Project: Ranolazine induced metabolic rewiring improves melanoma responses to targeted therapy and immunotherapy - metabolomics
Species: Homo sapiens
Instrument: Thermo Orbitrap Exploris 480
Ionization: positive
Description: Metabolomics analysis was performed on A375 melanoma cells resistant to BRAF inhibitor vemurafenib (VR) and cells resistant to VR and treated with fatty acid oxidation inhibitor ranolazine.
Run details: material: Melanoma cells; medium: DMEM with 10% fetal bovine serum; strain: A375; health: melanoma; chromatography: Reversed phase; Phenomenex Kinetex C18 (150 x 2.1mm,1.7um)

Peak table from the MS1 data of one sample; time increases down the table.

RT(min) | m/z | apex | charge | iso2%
2.21 | 514.395 | 7.3e4 | - | -
2.21 | 212.201 | 6.9e4 | - | -
2.21 | 410.348 | 6.2e4 | - | -
2.21 | 347.279 | 5.6e4 | - | -
2.21 | 369.261 | 5.5e4 | - | -
2.22 | 305.303 | 8.0e4 | - | -
2.22 | 528.272 | 7.5e4 | - | -
2.22 | 192.124 | 6.2e4 | - | -
2.22 | 544.405 | 6.1e4 | - | -
2.22 | 496.385 | 6.0e4 | - | -
2.22 | 408.332 | 5.4e4 | - | -
2.22 | 155.129 | 1.9e5 | - | -
2.22 | 191.143 | 1.8e5 | - | -
2.22 | 367.332 | 6.8e4 | - | -
2.22 | 452.358 | 4.9e4 | - | -
2.22 | 362.226 | 4.8e4 | - | -
2.23 | 101.035 | 2.1e5 | - | -
2.23 | 235.133 | 6.8e4 | - | -
2.23 | 456.353 | 6.6e4 | - | -
2.23 | 586.453 | 5.8e4 | - | -
2.23 | 540.411 | 5.7e4 | - | -
2.23 | 183.080 | 9.8e4 | - | -
2.23 | 177.113 | 7.5e4 | - | -
2.23 | 160.074 | 7.4e4 | - | -
2.23 | 174.090 | 5.5e4 | - | -
2.24 | 302.233 | 2.6e5 | 1 | -
2.24 | 327.253 | 2.1e5 | 1 | -
2.24 | 371.327 | 1.3e5 | - | -
2.24 | 285.206 | 1.0e5 | - | -
2.24 | 412.327 | 7.2e4 | - | -
2.24 | 170.096 | 3.9e5 | 1 | -
2.24 | 163.098 | 3.0e5 | - | -
2.24 | 526.293 | 2.6e5 | 1 | -
2.24 | 307.188 | 1.5e5 | - | -
2.24 | 367.245 | 1.2e5 | - | -
2.24 | 362.290 | 8.6e4 | - | -
2.24 | 307.248 | 7.5e4 | - | -
2.24 | 345.264 | 7.2e4 | - | -
2.24 | 249.182 | 4.9e4 | - | -
2.24 | 137.082 | 4.9e4 | - | -
2.24 | 197.103 | 4.8e4 | - | -
2.25 | 227.201 | 1.1e5 | - | -
2.25 | 131.035 | 6.9e4 | - | -
2.25 | 324.274 | 6.6e4 | - | -
2.25 | 428.269 | 5.1e4 | - | -
2.25 | 299.258 | 1.9e5 | - | -
2.25 | 105.520 | 6.1e4 | - | -
2.25 | 263.222 | 5.9e4 | - | -
2.25 | 281.248 | 1.4e5 | - | -
2.25 | 227.124 | 6.4e4 | - | -
2.25 | 401.747 | 5.9e4 | - | -
2.25 | 179.064 | 5.3e4 | - | -
2.26 | 230.211 | 1.1e5 | - | -
2.26 | 193.122 | 6.2e4 | - | -
2.26 | 195.102 | 9.7e5 | 1 | -
2.26 | 167.070 | 1.4e5 | - | -
2.26 | 279.159 | 7.3e4 | - | -
2.26 | 112.520 | 6.0e4 | - | -
2.26 | 512.416 | 5.2e4 | - | -
2.26 | 115.123 | 5.1e4 | - | -
2.27 | 182.009 | 2.4e5 | - | -
2.27 | 426.343 | 1.5e5 | 1 | -
2.27 | 125.107 | 7.6e4 | - | -
2.27 | 152.082 | 5.2e4 | - | -
2.27 | 161.082 | 1.4e5 | - | -
2.27 | 327.214 | 7.0e4 | - | -
2.28 | 411.740 | 1.6e5 | 2 | -
2.28 | 99.014 | 1.3e5 | - | -
2.28 | 248.148 | 7.2e4 | - | -
2.28 | 208.156 | 6.0e4 | - | -
2.28 | 424.363 | 5.0e4 | - | -
2.29 | 183.988 | 1.2e5 | - | -
2.29 | 787.038 | 5.4e4 | - | -
2.29 | 136.022 | 4.8e4 | - | -
2.29 | 141.959 | 7.6e5 | - | -
2.29 | 502.293 | 4.5e5 | 1 | -
2.29 | 205.017 | 3.5e5 | - | -
2.29 | 163.991 | 2.7e5 | - | -
2.29 | 207.018 | 1.3e5 | - | -
2.29 | 180.990 | 1.2e5 | - | -
2.29 | 773.528 | 7.9e4 | - | -
2.29 | 468.390 | 6.2e4 | - | -
2.29 | 132.035 | 6.0e4 | - | -
2.29 | 703.546 | 5.8e4 | - | -
2.29 | 251.128 | 5.7e4 | - | -
2.29 | 112.520 | 5.5e4 | - | -
2.29 | 730.594 | 5.2e4 | - | -
2.29 | 785.529 | 4.8e4 | - | -
2.29 | 403.743 | 7.6e4 | - | -
2.29 | 354.285 | 6.3e4 | - | -
2.30 | 227.410 | 1.4e5 | - | -
2.30 | 91.505 | 1.0e5 | - | -
2.30 | 131.534 | 3.3e5 | - | -
2.30 | 90.008 | 2.4e5 | - | -
2.30 | 774.031 | 6.9e4 | - | -
2.30 | 558.421 | 6.7e4 | - | -
2.30 | 433.265 | 5.2e4 | - | -
2.30 | 799.544 | 4.8e4 | - | -
2.31 | 464.207 | 9.6e5 | 1 | 5
2.31 | 447.180 | 5.5e5 | 1 | -
2.31 | 526.223 | 4.7e5 | 1 | -
2.31 | 469.162 | 1.0e5 | - | -
2.31 | 341.138 | 8.8e4 | - | -
2.31 | 400.242 | 6.9e4 | - | -
2.31 | 178.068 | 6.7e4 | - | -
2.31 | 87.092 | 9.4e5 | - | -
2.31 | 128.118 | 8.1e5 | - | -
2.31 | 126.103 | 5.9e5 | - | -
2.31 | 163.098 | 5.4e5 | - | -
2.31 | 123.079 | 4.7e5 | - | -
2.31 | 95.060 | 3.1e5 | - | -
2.31 | 122.071 | 2.8e5 | - | -
2.31 | 101.035 | 2.5e5 | - | -
2.31 | 136.087 | 2.2e5 | - | -
2.31 | 490.223 | 1.6e5 | - | -
2.31 | 96.056 | 1.5e5 | - | -
2.31 | 138.066 | 1.0e5 | - | -
2.31 | 160.074 | 8.6e4 | - | -
2.31 | 514.395 | 7.1e4 | - | -
2.31 | 121.064 | 6.7e4 | - | -
2.31 | 386.732 | 6.3e4 | - | -
2.32 | 140.082 | 1.1e6 | - | -
2.32 | 97.076 | 5.8e5 | - | -
2.32 | 112.087 | 4.1e5 | - | -
2.32 | 280.263 | 2.1e5 | 1 | -
2.32 | 554.288 | 1.7e5 | - | -
2.32 | 470.369 | 7.5e4 | - | -
2.32 | 137.082 | 6.7e4 | - | -
2.32 | 193.145 | 5.0e4 | - | -
2.32 | 72.081 | 1.6e5 | - | -
2.32 | 135.079 | 8.1e4 | - | -
2.32 | 71.060 | 6.1e4 | - | -
2.32 | 73.076 | 4.8e4 | - | -
2.33 | 209.154 | 2.4e5 | - | -
2.33 | 382.316 | 1.6e5 | - | -
2.34 | 401.341 | 5.0e5 | 1 | -
2.34 | 338.290 | 2.4e5 | - | -
2.34 | 294.264 | 2.0e5 | - | -
2.34 | 484.384 | 1.5e5 | - | -
2.34 | 340.357 | 1.4e5 | 1 | -
2.34 | 299.219 | 1.2e5 | - | -
2.34 | 321.264 | 1.1e5 | - | -
2.34 | 343.246 | 7.9e4 | - | -
2.34 | 209.013 | 6.4e4 | - | -
2.34 | 174.953 | 6.3e4 | - | -
2.34 | 387.272 | 5.7e4 | - | -
2.34 | 243.136 | 5.6e4 | - | -
2.34 | 277.237 | 1.9e5 | - | -
2.34 | 289.674 | 1.2e5 | 2 | -
2.34 | 256.300 | 7.2e5 | - | -
2.34 | 267.172 | 3.6e5 | - | -
2.34 | 198.185 | 2.8e5 | 2 | -
2.34 | 99.092 | 2.2e5 | - | -
2.34 | 138.103 | 2.0e5 | - | -
2.34 | 100.063 | 1.5e5 | - | -
2.34 | 167.093 | 1.1e5 | - | -
2.34 | 219.195 | 1.0e5 | - | -
2.34 | 131.082 | 9.8e4 | - | -
2.34 | 120.056 | 6.9e4 | - | -
2.34 | 142.098 | 5.2e4 | - | -
2.34 | 165.077 | 5.1e4 | - | -
2.35 | 417.345 | 3.7e5 | 1 | -
2.35 | 153.113 | 3.6e5 | - | -
2.35 | 179.093 | 2.5e5 | - | -
2.35 | 235.169 | 2.0e5 | - | -
2.35 | 151.098 | 1.8e5 | - | -
2.35 | 149.082 | 1.6e5 | - | -
2.35 | 140.118 | 1.6e5 | - | -
2.35 | 161.082 | 1.5e5 | - | -
2.35 | 169.145 | 1.5e5 | - | -
2.35 | 114.103 | 1.5e5 | - | -
2.35 | 101.107 | 1.3e5 | - | -
2.35 | 109.076 | 1.2e5 | - | -
2.35 | 177.113 | 1.2e5 | - | -
2.35 | 142.134 | 7.1e4 | - | -
2.35 | 112.520 | 7.8e4 | - | -
2.36 | 146.980 | 6.1e5 | - | -
2.36 | 206.101 | 2.5e5 | - | -
2.36 | 188.000 | 2.0e5 | - | -
2.36 | 139.988 | 1.9e5 | - | -
2.36 | 257.303 | 1.5e5 | - | -
2.36 | 528.309 | 1.1e5 | 1 | -
2.36 | 204.138 | 1.1e5 | - | -
2.36 | 397.293 | 9.6e4 | - | -
2.36 | 676.421 | 6.8e4 | - | -
2.36 | 375.311 | 6.2e4 | - | -
2.36 | 339.289 | 5.4e4 | - | -
2.36 | 614.405 | 2.9e5 | - | -
2.36 | 357.300 | 2.6e5 | 1 | -
2.37 | 179.093 | 3.5e5 | - | -
2.37 | 365.136 | 1.6e5 | 1 | -
2.37 | 202.109 | 1.4e5 | - | -
2.37 | 227.410 | 1.1e5 | - | -
2.37 | 330.264 | 1.1e5 | - | -
2.37 | 189.113 | 5.9e4 | - | -
2.37 | 163.075 | 8.8e4 | - | -
2.37 | 335.219 | 7.8e4 | - | -
2.37 | 619.361 | 7.3e4 | - | -
2.37 | 343.154 | 5.7e4 | - | -
2.37 | 313.144 | 5.5e4 | - | -
